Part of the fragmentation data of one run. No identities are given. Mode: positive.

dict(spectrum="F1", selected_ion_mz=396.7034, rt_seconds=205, mass_to_charge=np.array([76.0421, 120.0783, 199.1046, 209.0767, 227.0942, 245.1253, 283.1423, 326.1750, 335.0802, 341.1648]), rel=np.array([220, 1000, 197, 233, 204, 214, 262, 191, 184, 197]))

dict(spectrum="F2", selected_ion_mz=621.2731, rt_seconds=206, mass_to_charge=np.array([211.9414, 269.9333, 271.9309, 274.9269, 288.1918, 329.9457, 331.9613, 393.9688, 394.0829, 621.2730]), rel=np.array([96, 146, 183, 95, 96, 98, 183, 157, 95, 1000]))

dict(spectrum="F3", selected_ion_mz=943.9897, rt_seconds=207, mass_to_charge=np.array([286.1783, 300.9474, 430.2196, 527.2775, 528.2860, 638.3475, 657.3525, 722.3896, 901.9952, 943.9871]), rel=np.array([87, 101, 106, 99, 138, 109, 116, 88, 149, 1000]))

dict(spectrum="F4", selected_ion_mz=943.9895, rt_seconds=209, mass_to_charge=np.array([170.0569, 213.1264, 340.1607, 370.1590, 454.2328, 477.2482, 509.2685, 527.2727, 538.1906, 943.9914]), rel=np.array([142, 206, 94, 92, 127, 153, 110, 118, 98, 1000]))

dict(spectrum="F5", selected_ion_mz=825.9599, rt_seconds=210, mass_to_charge=np.array([171.9475, 229.9008, 230.1082, 263.8544, 263.8968, 301.9174, 310.2110, 335.9029, 734.4343, 825.9707]), rel=np.array([140, 163, 156, 135, 263, 163, 202, 142, 186, 1000]))

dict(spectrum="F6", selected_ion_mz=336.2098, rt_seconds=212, mass_to_charge=np.array([86.0932, 120.0802, 121.0830, 132.1004, 171.1465, 199.1450, 217.1350, 279.1666, 296.2037, 314.1887]), rel=np.array([363, 842, 152, 1000, 642, 176, 220, 239, 158, 259]))

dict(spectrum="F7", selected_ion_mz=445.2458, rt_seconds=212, mass_to_charge=np.array([136.0750, 155.0848, 201.1364, 224.1371, 229.1510, 230.1503, 235.1451, 263.1387, 286.1796, 383.2234]), rel=np.array([569, 371, 361, 366, 901, 475, 956, 688, 416, 1000]))

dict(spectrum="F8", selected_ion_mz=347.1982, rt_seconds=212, mass_to_charge=np.array([98.0595, 167.1349, 171.1479, 172.1535, 188.0646, 199.1484, 236.1117, 285.1309, 307.9478, 334.1695]), rel=np.array([178, 165, 1000, 311, 211, 384, 153, 158, 198, 168]))

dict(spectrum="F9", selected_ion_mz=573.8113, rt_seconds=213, mass_to_charge=np.array([171.1466, 199.1414, 200.1446, 296.1921, 344.1816, 383.2197, 474.7436, 475.2512, 475.7569, 480.2554]), rel=np.array([931, 1000, 248, 147, 402, 117, 752, 450, 172, 144]))

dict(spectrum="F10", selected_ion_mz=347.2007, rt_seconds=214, mass_to_charge=np.array([171.1481, 188.0656, 189.0384, 199.1177, 199.1427, 217.0948, 220.1418, 221.1193, 279.1603, 288.1705]), rel=np.array([1000, 237, 116, 132, 385, 219, 132, 142, 158, 114]))

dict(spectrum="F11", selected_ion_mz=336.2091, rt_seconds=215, mass_to_charge=np.array([120.0777, 132.1038, 133.0907, 171.1511, 182.1193, 195.1043, 197.1236, 199.1427, 279.1664, 314.1852]), rel=np.array([1000, 527, 227, 583, 180, 211, 162, 333, 215, 244]))

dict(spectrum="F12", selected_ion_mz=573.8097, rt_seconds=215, mass_to_charge=np.array([169.1316, 171.1480, 181.0986, 199.1421, 215.1280, 217.1281, 227.0686, 349.1455, 475.2480, 571.2872]), rel=np.array([178, 759, 189, 1000, 232, 430, 218, 172, 229, 235]))

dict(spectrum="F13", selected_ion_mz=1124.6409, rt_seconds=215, mass_to_charge=np.array([245.1251, 344.1787, 455.2607, 472.2753, 486.2667, 583.3293, 781.4595, 926.4933, 927.5168, 1124.6379]), rel=np.array([198, 302, 352, 186, 175, 387, 186, 458, 426, 1000]))

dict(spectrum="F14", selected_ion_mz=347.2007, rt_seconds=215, mass_to_charge=np.array([171.1488, 214.1248, 327.6760, 330.1857, 340.9845, 342.1738, 342.2016, 343.2000]), rel=np.array([1000, 127, 50, 233, 153, 77, 187, 123]))

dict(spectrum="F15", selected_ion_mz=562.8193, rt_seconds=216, mass_to_charge=np.array([101.0697, 118.0835, 171.1443, 199.1066, 217.1307, 229.1198, 342.1761, 344.1837, 455.2820, 456.2762]), rel=np.array([431, 545, 1000, 376, 494, 424, 365, 737, 302, 345]))

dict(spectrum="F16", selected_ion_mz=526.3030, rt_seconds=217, mass_to_charge=np.array([116.0697, 171.0923, 215.1328, 229.1003, 241.1593, 277.1919, 284.1643, 360.1955, 395.2393, 526.2976]), rel=np.array([95, 209, 109, 108, 80, 82, 80, 87, 113, 1000]))

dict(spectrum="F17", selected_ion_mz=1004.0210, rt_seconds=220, mass_to_charge=np.array([260.9918, 391.2480, 404.0978, 411.1438, 482.0947, 615.1124, 622.2693, 693.4062, 944.0045, 944.9870]), rel=np.array([112, 189, 148, 175, 186, 112, 121, 104, 1000, 243]))

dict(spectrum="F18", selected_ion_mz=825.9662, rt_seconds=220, mass_to_charge=np.array([217.1382, 273.1124, 279.0984, 344.9374, 359.9079, 386.1979, 471.9126, 472.8498, 693.9250, 825.9606]), rel=np.array([224, 175, 164, 155, 184, 198, 144, 164, 152, 1000]))

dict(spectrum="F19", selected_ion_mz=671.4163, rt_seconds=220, mass_to_charge=np.array([171.1538, 200.1409, 245.1165, 279.1650, 281.1877, 376.2221, 455.2741, 473.2757, 474.2794, 671.4205]), rel=np.array([100, 97, 92, 172, 85, 291, 114, 1000, 320, 704]))

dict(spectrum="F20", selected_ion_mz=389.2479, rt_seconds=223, mass_to_charge=np.array([149.0280, 200.9812, 203.0444, 326.1992, 364.9124, 389.2510]), rel=np.array([271, 115, 117, 76, 78, 1000]))

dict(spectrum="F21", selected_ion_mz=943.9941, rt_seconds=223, mass_to_charge=np.array([395.1868, 424.4658, 577.0720, 660.4052, 675.1053, 686.3517, 724.3817, 743.3613, 875.2053, 943.9889]), rel=np.array([53, 72, 106, 52, 54, 52, 46, 54, 60, 1000]))

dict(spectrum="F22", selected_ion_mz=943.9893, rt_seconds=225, mass_to_charge=np.array([155.0658, 244.1253, 271.1632, 275.0744, 366.1619, 369.1548, 403.9431, 435.1563, 686.2872, 943.9937]), rel=np.array([64, 76, 66, 61, 76, 75, 63, 75, 66, 1000]))

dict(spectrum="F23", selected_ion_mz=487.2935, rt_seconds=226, mass_to_charge=np.array([86.0599, 173.1351, 215.1384, 223.1074, 272.1551, 273.1557, 328.2046, 342.8194, 374.1984, 487.2971]), rel=np.array([262, 206, 1000, 192, 216, 567, 216, 188, 482, 986]))

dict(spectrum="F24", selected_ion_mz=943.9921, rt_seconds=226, mass_to_charge=np.array([205.0945, 257.0986, 275.0252, 321.1928, 326.2071, 428.4781, 583.3232, 616.3134, 752.3871, 943.9960]), rel=np.array([90, 81, 115, 69, 81, 69, 90, 92, 90, 1000]))

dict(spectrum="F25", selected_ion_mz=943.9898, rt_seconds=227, mass_to_charge=np.array([155.1124, 185.0748, 186.1669, 429.2152, 583.3229, 585.3163, 621.8947, 639.7598, 838.0676, 943.9985]), rel=np.array([129, 106, 106, 108, 108, 120, 116, 137, 137, 1000]))

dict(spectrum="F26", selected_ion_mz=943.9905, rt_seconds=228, mass_to_charge=np.array([212.0993, 249.1408, 255.0595, 274.0905, 284.1351, 294.8836, 299.9529, 414.6675, 423.1797, 943.9893]), rel=np.array([99, 93, 82, 79, 99, 81, 108, 88, 75, 1000]))

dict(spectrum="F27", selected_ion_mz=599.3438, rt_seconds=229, mass_to_charge=np.array([120.0825, 197.1267, 217.1272, 297.1927, 331.1558, 342.1739, 376.2251, 473.2756, 474.2704, 474.2857]), rel=np.array([112, 145, 126, 126, 148, 152, 195, 1000, 233, 207]))

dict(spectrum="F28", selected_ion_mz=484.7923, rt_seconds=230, mass_to_charge=np.array([132.1020, 197.1330, 199.1121, 280.1821, 298.1783, 345.7156, 395.2613, 397.2420, 419.2581, 473.2746]), rel=np.array([1000, 377, 252, 320, 473, 265, 271, 626, 316, 415]))

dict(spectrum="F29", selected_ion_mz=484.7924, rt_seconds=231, mass_to_charge=np.array([86.0951, 132.1021, 169.1310, 279.1713, 279.1852, 280.1661, 298.1752, 369.2456, 397.2430, 473.2762]), rel=np.array([367, 1000, 225, 225, 227, 262, 418, 225, 398, 612]))

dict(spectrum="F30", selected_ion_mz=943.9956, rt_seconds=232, mass_to_charge=np.array([173.0795, 233.1399, 245.1306, 342.1860, 378.1168, 459.1444, 487.0137, 766.4310, 824.2860, 943.9927]), rel=np.array([111, 83, 173, 85, 104, 85, 87, 100, 98, 1000]))

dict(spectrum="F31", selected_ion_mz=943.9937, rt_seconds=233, mass_to_charge=np.array([215.1349, 245.1040, 313.1263, 377.2251, 382.1820, 550.2208, 574.2095, 592.3275, 746.9617, 943.9909]), rel=np.array([127, 85, 82, 87, 89, 98, 80, 87, 87, 1000]))

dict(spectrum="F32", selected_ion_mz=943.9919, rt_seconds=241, mass_to_charge=np.array([235.0887, 340.1599, 645.9258, 723.6771, 733.8509, 780.4008, 812.2078, 846.2175, 900.4719, 943.9961]), rel=np.array([113, 99, 94, 122, 124, 124, 140, 107, 134, 1000]))

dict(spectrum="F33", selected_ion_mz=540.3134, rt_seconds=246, mass_to_charge=np.array([120.0799, 132.1014, 169.1338, 228.9095, 292.1276, 440.0180, 453.9390, 473.2795, 474.2791, 508.2756]), rel=np.array([300, 1000, 391, 229, 356, 215, 226, 721, 326, 268]))

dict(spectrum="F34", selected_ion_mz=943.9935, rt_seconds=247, mass_to_charge=np.array([233.1647, 249.0909, 278.1871, 344.1816, 467.1986, 564.8703, 701.4265, 822.8950, 830.4485, 944.0016]), rel=np.array([115, 88, 123, 104, 113, 142, 92, 87, 94, 1000]))

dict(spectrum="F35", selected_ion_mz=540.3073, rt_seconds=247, mass_to_charge=np.array([95.0092, 120.0800, 183.1421, 197.1278, 250.9081, 279.1595, 314.1641, 315.1843, 473.2832, 499.5022]), rel=np.array([325, 456, 207, 266, 228, 320, 195, 198, 1000, 195]))

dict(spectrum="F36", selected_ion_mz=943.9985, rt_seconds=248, mass_to_charge=np.array([99.0445, 279.1959, 344.1668, 355.1712, 468.2177, 554.2306, 696.2931, 718.3960, 814.3643, 943.9879]), rel=np.array([148, 171, 119, 110, 98, 98, 98, 148, 102, 1000]))

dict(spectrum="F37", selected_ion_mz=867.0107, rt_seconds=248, mass_to_charge=np.array([217.1340, 228.1289, 279.1700, 308.1937, 376.2280, 473.2766, 474.2769, 475.2879, 537.2986, 638.3526]), rel=np.array([135, 91, 75, 83, 147, 1000, 174, 72, 117, 68]))

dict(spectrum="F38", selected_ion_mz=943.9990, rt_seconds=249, mass_to_charge=np.array([183.1496, 205.1067, 241.0355, 280.1562, 347.1888, 384.1556, 583.3256, 658.2005, 882.4520, 943.9971]), rel=np.array([108, 101, 95, 104, 100, 97, 93, 84, 90, 1000]))

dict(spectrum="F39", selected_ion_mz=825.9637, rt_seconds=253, mass_to_charge=np.array([80.0053, 185.9477, 234.0755, 367.1389, 521.7473, 545.2299, 630.5012, 677.9705, 822.9969, 825.9670]), rel=np.array([122, 127, 132, 157, 193, 188, 147, 173, 185, 1000]))

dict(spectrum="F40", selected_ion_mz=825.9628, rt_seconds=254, mass_to_charge=np.array([222.1535, 246.9249, 261.9753, 273.9030, 558.1067, 678.9790, 693.9373, 758.3528, 772.4465, 825.9743]), rel=np.array([298, 219, 219, 307, 240, 256, 214, 231, 235, 1000]))

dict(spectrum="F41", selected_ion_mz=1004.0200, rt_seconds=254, mass_to_charge=np.array([83.0120, 83.0212, 201.1132, 327.1664, 403.2216, 543.2841, 784.1944, 943.9324, 944.0032, 945.0128]), rel=np.array([134, 198, 120, 131, 140, 210, 125, 210, 1000, 122]))

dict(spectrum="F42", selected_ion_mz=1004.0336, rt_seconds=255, mass_to_charge=np.array([298.1713, 304.1143, 368.9058, 424.8913, 514.2828, 567.0394, 733.9400, 943.9249, 943.9969, 944.9949]), rel=np.array([142, 72, 105, 109, 105, 111, 80, 151, 1000, 254]))

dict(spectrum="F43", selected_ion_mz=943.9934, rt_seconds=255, mass_to_charge=np.array([261.0869, 262.9470, 414.2049, 513.1954, 540.9123, 552.6485, 585.9890, 645.7608, 939.9987, 943.9952]), rel=np.array([90, 100, 102, 88, 127, 83, 96, 121, 88, 1000]))

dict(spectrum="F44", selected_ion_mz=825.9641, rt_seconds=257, mass_to_charge=np.array([229.9232, 245.9046, 324.1091, 328.9586, 473.2757, 505.2134, 579.2404, 581.9310, 719.7275, 825.9738]), rel=np.array([138, 149, 138, 143, 143, 172, 152, 152, 160, 1000]))

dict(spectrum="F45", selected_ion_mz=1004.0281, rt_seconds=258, mass_to_charge=np.array([217.1298, 356.1985, 403.0619, 452.9479, 477.1562, 692.0916, 885.3591, 943.9995, 944.8235, 945.0186]), rel=np.array([109, 82, 114, 98, 100, 114, 96, 1000, 107, 219]))

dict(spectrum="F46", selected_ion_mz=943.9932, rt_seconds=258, mass_to_charge=np.array([155.0686, 169.1349, 351.1294, 452.7390, 545.9191, 603.2637, 682.8156, 796.9133, 881.9718, 943.9914]), rel=np.array([112, 75, 80, 101, 71, 56, 57, 60, 64, 1000]))

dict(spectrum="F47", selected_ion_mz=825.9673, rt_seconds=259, mass_to_charge=np.array([294.1636, 328.2227, 337.9011, 383.2241, 448.8140, 466.9581, 542.3126, 693.9476, 706.7052, 825.9664]), rel=np.array([134, 157, 174, 123, 157, 171, 162, 233, 143, 1000]))

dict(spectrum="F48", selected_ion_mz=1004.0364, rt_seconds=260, mass_to_charge=np.array([209.0528, 358.1480, 506.8974, 718.1490, 742.3455, 745.3264, 943.9833, 944.9750, 945.0327, 947.8380]), rel=np.array([105, 120, 123, 111, 120, 105, 1000, 173, 157, 114]))

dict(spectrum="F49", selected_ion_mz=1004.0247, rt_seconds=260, mass_to_charge=np.array([139.0723, 155.0663, 200.0488, 245.1319, 520.8099, 634.8230, 943.8573, 943.9957, 944.9857, 945.0214]), rel=np.array([104, 124, 113, 119, 137, 131, 108, 1000, 248, 198]))

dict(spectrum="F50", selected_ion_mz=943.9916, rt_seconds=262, mass_to_charge=np.array([314.9083, 392.8617, 424.4078, 424.4670, 480.4958, 512.8659, 677.9844, 902.0259, 925.0732, 943.9944]), rel=np.array([53, 42, 105, 88, 58, 97, 48, 48, 55, 1000]))

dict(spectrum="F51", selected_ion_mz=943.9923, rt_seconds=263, mass_to_charge=np.array([193.0702, 289.0956, 333.0231, 363.1617, 413.1037, 607.4091, 670.3120, 827.1238, 886.3303, 943.9869]), rel=np.array([83, 112, 130, 86, 93, 85, 90, 107, 85, 1000]))

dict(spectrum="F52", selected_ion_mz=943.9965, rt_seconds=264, mass_to_charge=np.array([215.0238, 325.1595, 342.9873, 344.1820, 355.1522, 373.1782, 393.2209, 469.3161, 630.9094, 943.9933]), rel=np.array([122, 192, 119, 196, 160, 157, 119, 163, 138, 1000]))

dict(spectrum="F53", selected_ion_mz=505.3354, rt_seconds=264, mass_to_charge=np.array([116.0747, 124.0804, 247.0894, 267.2245, 323.1308, 344.9532, 431.0225, 480.0098, 483.3698, 505.3318]), rel=np.array([148, 45, 102, 102, 53, 73, 41, 81, 75, 1000]))

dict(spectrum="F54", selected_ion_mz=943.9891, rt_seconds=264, mass_to_charge=np.array([155.0754, 230.1107, 268.8093, 317.8406, 411.1946, 509.0506, 680.7880, 828.2387, 873.1479, 944.0003]), rel=np.array([63, 67, 54, 92, 61, 67, 67, 63, 68, 1000]))

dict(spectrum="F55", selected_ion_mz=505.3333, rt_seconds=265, mass_to_charge=np.array([240.0921, 282.0219, 384.8909, 385.1775, 461.2137, 465.3300, 505.3311]), rel=np.array([90, 46, 85, 85, 90, 99, 1000]))

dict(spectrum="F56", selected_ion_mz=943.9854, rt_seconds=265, mass_to_charge=np.array([427.2684, 473.0012, 512.8727, 527.2975, 599.3607, 632.8417, 633.3458, 710.9205, 781.4558, 901.9721]), rel=np.array([683, 550, 1000, 683, 466, 533, 600, 417, 533, 700]))

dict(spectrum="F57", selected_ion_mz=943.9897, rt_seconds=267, mass_to_charge=np.array([260.7458, 321.9408, 360.1795, 472.2130, 591.3481, 591.5690, 648.3842, 794.4111, 901.9995, 943.9814]), rel=np.array([70, 79, 116, 93, 75, 88, 93, 66, 68, 1000]))

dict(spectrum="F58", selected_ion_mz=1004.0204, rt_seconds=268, mass_to_charge=np.array([183.1399, 345.0118, 363.1404, 385.1949, 453.2249, 480.4359, 491.7430, 712.3379, 943.9888, 944.9981]), rel=np.array([80, 76, 98, 73, 109, 93, 78, 114, 1000, 403]))

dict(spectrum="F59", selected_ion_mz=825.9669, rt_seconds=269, mass_to_charge=np.array([201.1246, 209.1542, 229.1533, 245.9009, 321.9302, 469.9144, 582.9244, 693.9344, 791.0482, 825.9614]), rel=np.array([174, 148, 129, 142, 135, 139, 319, 242, 158, 1000]))

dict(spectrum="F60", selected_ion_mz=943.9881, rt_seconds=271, mass_to_charge=np.array([183.0605, 243.1264, 287.0737, 302.9254, 342.1951, 411.1810, 556.2874, 850.9423, 901.9996, 943.9952]), rel=np.array([115, 145, 120, 76, 87, 120, 67, 67, 76, 1000]))

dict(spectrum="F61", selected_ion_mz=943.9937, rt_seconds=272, mass_to_charge=np.array([211.0440, 222.1024, 264.9344, 331.0501, 430.4204, 618.1788, 762.3121, 821.0668, 854.9497, 943.9970]), rel=np.array([78, 89, 109, 67, 81, 94, 98, 48, 44, 1000]))

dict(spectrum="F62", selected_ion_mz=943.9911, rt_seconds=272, mass_to_charge=np.array([155.0741, 198.0126, 235.1174, 242.8763, 319.2040, 458.9915, 485.1307, 529.1708, 778.8001, 943.9983]), rel=np.array([131, 68, 78, 83, 71, 94, 68, 85, 67, 1000]))

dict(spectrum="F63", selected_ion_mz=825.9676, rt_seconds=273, mass_to_charge=np.array([179.9560, 225.0958, 272.9209, 276.9212, 302.9504, 337.8861, 357.9099, 581.9603, 786.0082, 825.9624]), rel=np.array([145, 139, 214, 148, 208, 211, 269, 154, 139, 1000]))

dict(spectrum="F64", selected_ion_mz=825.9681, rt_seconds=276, mass_to_charge=np.array([175.0855, 268.8727, 279.9440, 299.2144, 320.9083, 336.8866, 337.8965, 357.8784, 675.9839, 825.9683]), rel=np.array([117, 122, 106, 106, 108, 154, 117, 131, 133, 1000]))

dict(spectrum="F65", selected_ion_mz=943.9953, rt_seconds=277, mass_to_charge=np.array([343.2223, 628.7684, 724.7338, 824.6911, 870.1641, 926.3925, 940.9667, 943.9912]), rel=np.array([45, 47, 24, 47, 30, 72, 89, 1000]))

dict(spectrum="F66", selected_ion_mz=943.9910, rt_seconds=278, mass_to_charge=np.array([104.1130, 303.0316, 319.9067, 337.9527, 517.7189, 581.3507, 662.2343, 662.9380, 895.3594, 943.9850]), rel=np.array([114, 82, 112, 90, 92, 84, 107, 79, 82, 1000]))

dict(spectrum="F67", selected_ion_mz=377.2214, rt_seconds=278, mass_to_charge=np.array([141.0947, 313.1010, 338.1704, 355.1852, 377.2178]), rel=np.array([206, 186, 156, 166, 1000]))

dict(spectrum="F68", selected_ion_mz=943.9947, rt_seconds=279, mass_to_charge=np.array([205.1029, 231.0871, 302.9878, 445.2116, 588.0726, 599.0635, 640.7711, 644.9989, 786.1993, 943.9948]), rel=np.array([100, 78, 56, 77, 49, 77, 55, 59, 72, 1000]))

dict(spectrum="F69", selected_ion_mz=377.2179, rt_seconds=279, mass_to_charge=np.array([211.0589, 247.0482, 332.2209, 339.2274, 355.1799, 377.2138]), rel=np.array([79, 103, 32, 113, 77, 1000]))

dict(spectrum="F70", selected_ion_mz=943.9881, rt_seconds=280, mass_to_charge=np.array([193.0743, 213.1134, 273.1370, 450.9462, 635.6981, 682.5624, 695.6153, 891.9793, 941.4930, 943.9911]), rel=np.array([75, 85, 60, 70, 67, 67, 72, 68, 111, 1000]))

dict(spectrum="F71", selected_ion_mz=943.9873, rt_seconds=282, mass_to_charge=np.array([191.1769, 207.1564, 247.1781, 305.0503, 423.3399, 423.3707, 441.3765, 476.6932, 605.3901, 943.9919]), rel=np.array([95, 107, 95, 111, 95, 99, 233, 107, 91, 1000]))

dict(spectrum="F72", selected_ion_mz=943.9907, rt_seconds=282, mass_to_charge=np.array([259.2114, 275.2349, 365.3227, 423.3670, 424.3565, 441.3721, 600.3899, 636.4067, 797.4583, 943.9882]), rel=np.array([127, 127, 129, 166, 207, 129, 144, 152, 136, 1000]))

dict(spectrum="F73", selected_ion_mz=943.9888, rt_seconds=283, mass_to_charge=np.array([161.1379, 163.1419, 203.1768, 227.1747, 441.3726, 442.3768, 599.3961, 618.4058, 635.4155, 943.9777]), rel=np.array([134, 134, 174, 136, 310, 152, 235, 158, 251, 1000]))

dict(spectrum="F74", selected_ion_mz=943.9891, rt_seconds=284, mass_to_charge=np.array([177.0417, 244.2269, 297.1501, 381.3324, 423.3564, 441.3837, 602.9702, 606.4552, 671.7560, 943.9985]), rel=np.array([140, 161, 142, 205, 240, 211, 153, 158, 153, 1000]))

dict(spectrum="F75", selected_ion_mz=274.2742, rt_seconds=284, mass_to_charge=np.array([273.1841, 274.2202, 274.2746]), rel=np.array([140, 112, 1000]))

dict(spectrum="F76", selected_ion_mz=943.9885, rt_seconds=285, mass_to_charge=np.array([177.1311, 374.9387, 404.1542, 441.3784, 516.3345, 542.2296, 545.3843, 599.3853, 635.4033, 943.9929]), rel=np.array([121, 75, 114, 99, 75, 121, 80, 73, 101, 1000]))

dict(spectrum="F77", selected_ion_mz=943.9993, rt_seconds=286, mass_to_charge=np.array([175.0348, 297.1744, 325.1929, 347.2417, 381.2079, 410.8308, 565.9565, 632.9878, 688.7664, 943.9937]), rel=np.array([132, 118, 116, 135, 107, 162, 135, 135, 110, 1000]))

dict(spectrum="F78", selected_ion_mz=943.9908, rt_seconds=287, mass_to_charge=np.array([185.0075, 450.1138, 460.0089, 545.9518, 565.9691, 622.0353, 788.9893, 821.1609, 919.1676, 943.9984]), rel=np.array([135, 103, 62, 82, 66, 138, 92, 74, 64, 1000]))

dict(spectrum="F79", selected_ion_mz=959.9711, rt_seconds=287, mass_to_charge=np.array([155.0707, 228.1257, 345.1331, 473.2759, 488.1301, 772.8607, 795.0690, 840.9227, 957.9789, 959.9609]), rel=np.array([173, 145, 155, 196, 202, 151, 167, 164, 211, 1000]))

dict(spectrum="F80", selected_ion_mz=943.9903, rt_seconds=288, mass_to_charge=np.array([448.9331, 573.2709, 580.5869, 582.4192, 673.2440, 713.8342, 867.9871, 882.5166, 917.1275, 943.9962]), rel=np.array([86, 101, 69, 99, 78, 58, 74, 56, 73, 1000]))

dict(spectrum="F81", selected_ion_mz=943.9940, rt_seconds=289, mass_to_charge=np.array([155.0654, 281.1209, 312.8703, 343.2058, 424.4638, 489.2480, 623.0163, 660.1252, 738.9537, 943.9901]), rel=np.array([96, 71, 96, 73, 138, 93, 67, 118, 67, 1000]))

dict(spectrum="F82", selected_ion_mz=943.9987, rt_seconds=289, mass_to_charge=np.array([290.1125, 324.8400, 400.9257, 562.9190, 565.9681, 566.1350, 572.0269, 584.8598, 645.9051, 909.4961]), rel=np.array([576, 644, 466, 466, 493, 1000, 548, 507, 863, 822]))

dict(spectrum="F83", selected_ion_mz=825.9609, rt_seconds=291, mass_to_charge=np.array([241.9383, 245.1290, 246.8934, 254.9171, 457.9965, 516.0571, 695.9802, 711.9217, 822.9774, 825.9662]), rel=np.array([340, 325, 241, 374, 271, 271, 246, 246, 236, 1000]))

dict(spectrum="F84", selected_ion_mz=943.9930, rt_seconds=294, mass_to_charge=np.array([160.9481, 243.2069, 329.2084, 407.0375, 566.9638, 596.1880, 809.8959, 905.1218, 911.7357, 943.9818]), rel=np.array([41, 64, 71, 57, 101, 50, 70, 46, 53, 1000]))

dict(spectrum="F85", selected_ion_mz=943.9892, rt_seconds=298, mass_to_charge=np.array([301.2202, 312.8121, 339.2280, 417.0256, 506.9622, 657.3680, 667.0231, 702.9312, 713.9269, 943.9886]), rel=np.array([116, 216, 169, 125, 157, 125, 119, 110, 107, 1000]))

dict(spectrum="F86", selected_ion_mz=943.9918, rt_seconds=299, mass_to_charge=np.array([221.7788, 390.7498, 404.0684, 432.9918, 459.0363, 531.1721, 637.1356, 750.3357, 934.4604, 943.9974]), rel=np.array([41, 29, 106, 55, 75, 55, 63, 58, 65, 1000]))

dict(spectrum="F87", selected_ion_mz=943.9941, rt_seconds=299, mass_to_charge=np.array([169.0021, 216.9271, 247.1664, 449.9954, 572.9618, 646.8677, 797.2009, 824.9461, 922.9324, 943.9948]), rel=np.array([125, 84, 100, 48, 75, 61, 59, 77, 52, 1000]))

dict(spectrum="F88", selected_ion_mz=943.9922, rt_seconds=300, mass_to_charge=np.array([150.0450, 183.1485, 339.1331, 410.8699, 540.0861, 545.9121, 659.5803, 715.0201, 869.0648, 943.9824]), rel=np.array([47, 96, 60, 50, 111, 66, 41, 61, 89, 1000]))

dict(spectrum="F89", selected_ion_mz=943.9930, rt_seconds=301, mass_to_charge=np.array([155.0734, 263.1485, 341.8661, 581.1755, 613.6771, 668.3854, 790.9050, 901.9872, 940.4935, 943.9830]), rel=np.array([145, 119, 83, 102, 94, 90, 92, 79, 75, 1000]))

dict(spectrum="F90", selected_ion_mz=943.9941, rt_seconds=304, mass_to_charge=np.array([225.1077, 369.9110, 446.2067, 550.2192, 565.9730, 788.1945, 803.9672, 886.3948, 921.9802, 943.9894]), rel=np.array([86, 70, 78, 68, 61, 66, 68, 107, 61, 1000]))

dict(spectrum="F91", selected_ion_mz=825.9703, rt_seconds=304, mass_to_charge=np.array([239.1413, 245.8875, 269.1288, 311.1681, 469.9188, 471.9178, 581.9448, 614.3047, 823.0869, 825.9688]), rel=np.array([149, 171, 180, 152, 218, 155, 287, 144, 163, 1000]))

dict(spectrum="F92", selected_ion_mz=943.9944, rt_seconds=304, mass_to_charge=np.array([123.0802, 245.1347, 261.0261, 340.9060, 530.2552, 816.0573, 899.3585, 901.9917, 941.3083, 943.9999]), rel=np.array([190, 161, 131, 129, 105, 137, 115, 131, 129, 1000]))

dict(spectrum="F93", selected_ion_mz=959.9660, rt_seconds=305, mass_to_charge=np.array([205.1120, 281.9555, 284.9815, 341.1115, 525.9578, 652.0006, 783.3494, 851.0297, 957.4228, 959.9624]), rel=np.array([160, 169, 157, 169, 147, 116, 116, 147, 151, 1000]))

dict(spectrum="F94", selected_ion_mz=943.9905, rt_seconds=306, mass_to_charge=np.array([175.0822, 279.1448, 328.1075, 341.9170, 412.8472, 861.8328, 864.8809, 924.0285, 941.3148, 943.9880]), rel=np.array([90, 111, 69, 74, 74, 65, 72, 53, 37, 1000]))

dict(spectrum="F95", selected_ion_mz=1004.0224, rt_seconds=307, mass_to_charge=np.array([83.0189, 172.9658, 320.9689, 426.7447, 556.8771, 571.6996, 657.9893, 943.9769, 944.0067, 944.9720]), rel=np.array([174, 168, 111, 123, 114, 117, 111, 733, 1000, 180]))

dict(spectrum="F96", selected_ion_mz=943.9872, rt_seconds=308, mass_to_charge=np.array([210.7917, 309.0105, 360.0607, 368.9057, 483.8938, 582.8924, 588.2129, 760.6917, 906.2197, 943.9984]), rel=np.array([56, 112, 72, 79, 83, 114, 70, 64, 72, 1000]))

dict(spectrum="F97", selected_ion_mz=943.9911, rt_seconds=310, mass_to_charge=np.array([253.1478, 264.8456, 296.0709, 308.9428, 357.2112, 395.1976, 663.2393, 904.8832, 905.0173, 943.9984]), rel=np.array([123, 177, 130, 134, 101, 144, 116, 119, 148, 1000]))

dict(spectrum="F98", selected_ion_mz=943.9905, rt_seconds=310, mass_to_charge=np.array([437.0826, 468.1375, 565.9758, 625.0319, 643.9580, 785.0419, 785.7930, 892.3754, 942.2762, 943.9851]), rel=np.array([68, 98, 87, 112, 68, 74, 84, 82, 93, 1000]))

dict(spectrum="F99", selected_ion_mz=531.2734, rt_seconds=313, mass_to_charge=np.array([111.0432, 119.0849, 120.0891, 133.0659, 263.1269, 264.1297, 307.1193, 397.1945, 398.2107, 531.2725]), rel=np.array([33, 1000, 47, 131, 189, 56, 29, 100, 32, 261]))

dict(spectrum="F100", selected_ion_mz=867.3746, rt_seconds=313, mass_to_charge=np.array([339.2463, 437.1806, 453.0219, 453.0679, 453.1012, 453.1659, 454.1735, 455.1706]), rel=np.array([14, 15, 14, 15, 20, 1000, 261, 102]))

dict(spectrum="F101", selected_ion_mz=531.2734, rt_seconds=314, mass_to_charge=np.array([118.0873, 119.0852, 120.0890, 133.0675, 235.1497, 263.1268, 307.1219, 397.1985, 411.1795, 531.2716]), rel=np.array([54, 1000, 138, 116, 63, 273, 79, 116, 93, 255]))

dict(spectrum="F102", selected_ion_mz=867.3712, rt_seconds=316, mass_to_charge=np.array([101.0783, 196.0211, 307.2172, 358.0064, 453.1671, 454.1672, 455.1702, 490.1473, 613.3627, 615.1326]), rel=np.array([46, 49, 40, 35, 1000, 256, 129, 29, 24, 31]))

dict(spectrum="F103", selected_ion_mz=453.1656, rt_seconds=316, mass_to_charge=np.array([161.1362, 190.0172, 257.0916, 274.8755, 324.1553, 434.2376, 447.8457, 453.1682]), rel=np.array([78, 28, 153, 87, 132, 94, 94, 1000]))

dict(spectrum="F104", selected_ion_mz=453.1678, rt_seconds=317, mass_to_charge=np.array([299.9621, 362.8391, 393.0097, 413.8232, 450.2113, 453.1713]), rel=np.array([79, 139, 103, 88, 218, 1000]))

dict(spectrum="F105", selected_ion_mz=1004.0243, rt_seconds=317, mass_to_charge=np.array([284.1521, 330.1060, 417.7666, 429.0014, 490.1442, 787.3826, 809.7474, 922.0348, 944.0047, 944.9879]), rel=np.array([215, 215, 151, 143, 143, 176, 154, 147, 1000, 262]))

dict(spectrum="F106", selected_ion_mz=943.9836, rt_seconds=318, mass_to_charge=np.array([192.8442, 199.1011, 337.0964, 352.8744, 438.1893, 458.9688, 476.7239, 664.0029, 920.6616, 943.9860]), rel=np.array([67, 85, 89, 91, 78, 134, 91, 98, 87, 1000]))

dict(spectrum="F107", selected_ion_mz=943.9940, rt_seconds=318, mass_to_charge=np.array([97.1038, 360.1526, 406.8900, 418.2492, 460.8560, 525.1378, 589.0353, 679.0809, 767.3702, 903.2163]), rel=np.array([850, 733, 883, 700, 700, 783, 567, 667, 850, 1000]))

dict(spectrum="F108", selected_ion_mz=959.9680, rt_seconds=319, mass_to_charge=np.array([229.9233, 331.8765, 425.8651, 433.9441, 461.9365, 941.4957, 951.0309, 957.9689, 958.0182, 959.9747]), rel=np.array([151, 111, 131, 93, 106, 131, 118, 118, 126, 1000]))

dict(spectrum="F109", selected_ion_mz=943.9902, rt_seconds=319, mass_to_charge=np.array([198.8648, 290.8393, 413.2604, 526.1682, 526.3158, 612.9321, 770.9011, 942.0890, 943.9941]), rel=np.array([137, 114, 172, 96, 102, 73, 93, 52, 1000]))

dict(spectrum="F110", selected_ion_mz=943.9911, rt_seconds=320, mass_to_charge=np.array([199.0973, 216.9595, 285.1261, 376.0965, 403.0491, 458.2241, 580.8290, 783.2507, 856.9653, 943.9952]), rel=np.array([87, 63, 63, 57, 73, 59, 104, 56, 57, 1000]))

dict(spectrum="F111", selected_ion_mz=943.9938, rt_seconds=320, mass_to_charge=np.array([251.0278, 347.0776, 380.8325, 384.2198, 457.7223, 703.1978, 777.8663, 868.0955, 892.3489, 943.9896]), rel=np.array([88, 68, 75, 73, 69, 101, 109, 78, 111, 1000]))

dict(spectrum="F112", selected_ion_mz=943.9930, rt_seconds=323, mass_to_charge=np.array([237.1053, 361.1374, 375.2049, 448.1586, 622.0046, 834.9487, 841.0245, 888.1185, 940.5030, 943.9981]), rel=np.array([110, 65, 65, 70, 61, 51, 61, 51, 63, 1000]))

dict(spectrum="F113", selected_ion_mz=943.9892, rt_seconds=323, mass_to_charge=np.array([112.0501, 192.9455, 263.0236, 346.9716, 438.2810, 668.1746, 751.4318, 825.1900, 843.0929, 943.9900]), rel=np.array([231, 160, 151, 103, 103, 141, 138, 119, 212, 1000]))

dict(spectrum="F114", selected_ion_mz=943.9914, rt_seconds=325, mass_to_charge=np.array([353.7960, 367.0095, 565.1264, 589.1449, 705.9744, 841.7156, 902.0045, 903.8851, 941.4659, 943.9796]), rel=np.array([104, 149, 79, 92, 74, 87, 84, 57, 126, 1000]))

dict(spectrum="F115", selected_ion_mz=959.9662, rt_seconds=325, mass_to_charge=np.array([311.1703, 324.1833, 468.8909, 547.9008, 559.9183, 569.9734, 778.8665, 957.9443, 957.9866, 959.9648]), rel=np.array([156, 240, 169, 148, 117, 150, 142, 243, 197, 1000]))

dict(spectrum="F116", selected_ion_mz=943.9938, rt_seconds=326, mass_to_charge=np.array([325.0922, 365.0419, 564.1985, 565.0604, 663.3355, 754.6744, 790.0092, 850.5208, 881.3857, 943.9906]), rel=np.array([71, 85, 51, 99, 85, 51, 77, 53, 43, 1000]))

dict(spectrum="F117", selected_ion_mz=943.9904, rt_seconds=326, mass_to_charge=np.array([452.8793, 455.0439, 593.4664, 664.3478, 751.0122, 808.9714, 883.0298, 901.3076, 943.9902]), rel=np.array([64, 81, 26, 58, 79, 56, 32, 62, 1000]))

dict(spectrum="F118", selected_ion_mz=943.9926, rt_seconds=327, mass_to_charge=np.array([251.0023, 277.1584, 325.2580, 485.1312, 622.0447, 716.5829, 719.0117, 862.7139, 936.9323, 943.9863]), rel=np.array([196, 136, 128, 98, 170, 125, 189, 170, 106, 1000]))

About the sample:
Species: Staphylococcus aureus
Acquired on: maXis
Study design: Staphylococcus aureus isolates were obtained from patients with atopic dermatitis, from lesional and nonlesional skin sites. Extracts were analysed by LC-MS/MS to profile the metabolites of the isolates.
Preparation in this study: Extraction with 50/50 ethyl acetate/methanol, cleanup on Oasis HLB SPE cartridges (30 mg), LC-MS/MS on a maXis instrument.
This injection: clinical group: atopic dermatitis; material: bacterial isolate extract; extract: ethyl acetate/methanol 50/50, SPE Oasis HLB
Dataset: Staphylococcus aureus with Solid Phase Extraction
